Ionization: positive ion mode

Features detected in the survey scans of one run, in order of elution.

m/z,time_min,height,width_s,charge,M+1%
465.217,13.07,2.0e1,4,-,-
112.965,13.07,1.0e1,3,-,-
874.511,13.09,1.3e1,4,-,-
429.314,13.10,1.9e1,10,-,-
100.961,13.10,7.1e0,6,-,-
149.026,13.12,8.1e0,5,-,-
113.963,13.12,2.7e1,9,-,-
101.068,13.12,1.4e1,4,-,-
114.012,13.12,1.0e1,4,-,-
140.955,13.13,1.4e1,5,-,-
366.375,13.14,2.4e1,8,-,-
142.989,13.14,1.7e1,6,-,-
113.015,13.15,3.3e1,9,-,-
158.967,13.15,3.0e1,5,-,-
153.966,13.15,8.1e0,4,-,-
178.990,13.16,1.2e1,3,-,-
125.964,13.16,9.1e0,4,-,-
117.962,13.17,1.4e1,10,-,-
125.977,13.17,9.7e0,4,-,-
110.019,13.17,3.1e1,25,-,-
241.888,13.17,2.6e1,10,-,-
130.009,13.17,7.1e0,3,-,-
286.902,13.18,1.0e1,9,-,-
408.369,13.18,7.1e0,5,-,-
141.959,13.19,2.9e1,6,-,-
142.992,13.19,1.8e1,7,-,-
115.968,13.20,2.8e1,8,-,-
284.912,13.20,1.5e1,5,-,-
526.443,13.22,1.1e1,3,-,-
417.241,13.25,1.4e1,3,-,-
101.075,13.26,1.8e1,4,-,-
153.962,13.28,6.1e0,6,-,-
258.909,13.29,1.4e1,3,-,-
313.905,13.30,1.0e1,5,-,-
158.967,13.31,3.1e1,6,-,-
142.989,13.31,1.7e1,4,-,-
156.994,13.31,1.2e1,6,-,-
146.981,13.31,7.1e0,3,-,-
143.960,13.32,4.8e1,20,-,-
101.069,13.32,1.4e1,5,-,-
337.279,13.34,4.6e1,12,-,-
335.263,13.34,8.1e0,3,-,-
130.962,13.34,8.1e0,4,-,-
110.016,13.34,2.6e1,11,-,-
108.961,13.34,7.1e0,5,-,-
243.887,13.35,3.4e1,4,-,-
112.521,13.35,2.5e1,5,-,-
531.371,13.35,1.2e1,7,-,-
367.377,13.37,1.1e1,7,-,-
112.518,13.38,3.0e1,21,-,-
241.881,13.38,1.8e1,6,-,-
137.964,13.38,1.7e1,11,-,-
125.976,13.38,1.0e1,3,-,-
160.982,13.38,8.1e0,6,-,-
124.963,13.39,9.1e0,6,-,-
109.520,13.39,6.1e0,6,-,-
100.956,13.40,6.1e0,4,-,-
101.072,13.41,1.7e1,15,-,-
353.270,13.41,8.1e0,5,-,-
163.986,13.41,6.1e0,3,-,-
111.522,13.43,4.7e1,13,-,-
421.357,13.43,6.1e0,4,-,-
101.507,13.44,1.1e1,10,-,-
143.959,13.45,4.5e1,16,-,-
223.989,13.45,2.5e1,9,-,-
165.989,13.45,2.4e1,6,-,-
509.276,13.47,1.4e1,3,-,-
335.277,13.47,7.1e0,4,-,-
158.969,13.48,3.4e1,4,-,-
143.962,13.49,5.1e1,6,-,-
537.187,13.49,2.8e1,5,-,-
113.964,13.49,2.5e1,12,-,-
241.886,13.49,2.4e1,5,-,-
112.517,13.50,3.3e1,10,-,-
491.281,13.51,2.2e1,8,-,-
195.988,13.51,8.1e0,3,-,-
878.645,13.51,7.1e0,4,-,-
290.607,13.52,2.8e1,8,-,-
158.963,13.52,2.7e1,3,-,-
491.271,13.53,2.7e1,7,-,-
448.255,13.54,3.1e1,12,-,-
509.288,13.54,1.9e1,6,-,-
142.991,13.54,1.8e1,6,-,-
483.272,13.55,5.2e1,8,-,-
337.275,13.55,3.7e1,4,-,-
182.969,13.55,3.5e1,9,-,-
271.098,13.55,1.7e1,4,-,-
385.303,13.55,7.1e0,4,-,-
141.982,13.56,3.8e1,8,-,-
506.267,13.56,2.1e1,6,-,-
688.113,13.56,6.1e0,4,-,-
466.265,13.57,4.2e1,7,-,-
290.614,13.57,3.5e1,8,-,-
540.187,13.57,3.0e1,7,-,-
594.593,13.57,6.4e0,5,-,-
113.967,13.58,2.2e1,17,-,-
536.180,13.58,2.2e1,6,-,-
443.332,13.58,1.6e1,5,-,-
100.013,13.58,1.6e1,6,-,-
140.954,13.58,1.2e1,3,-,-
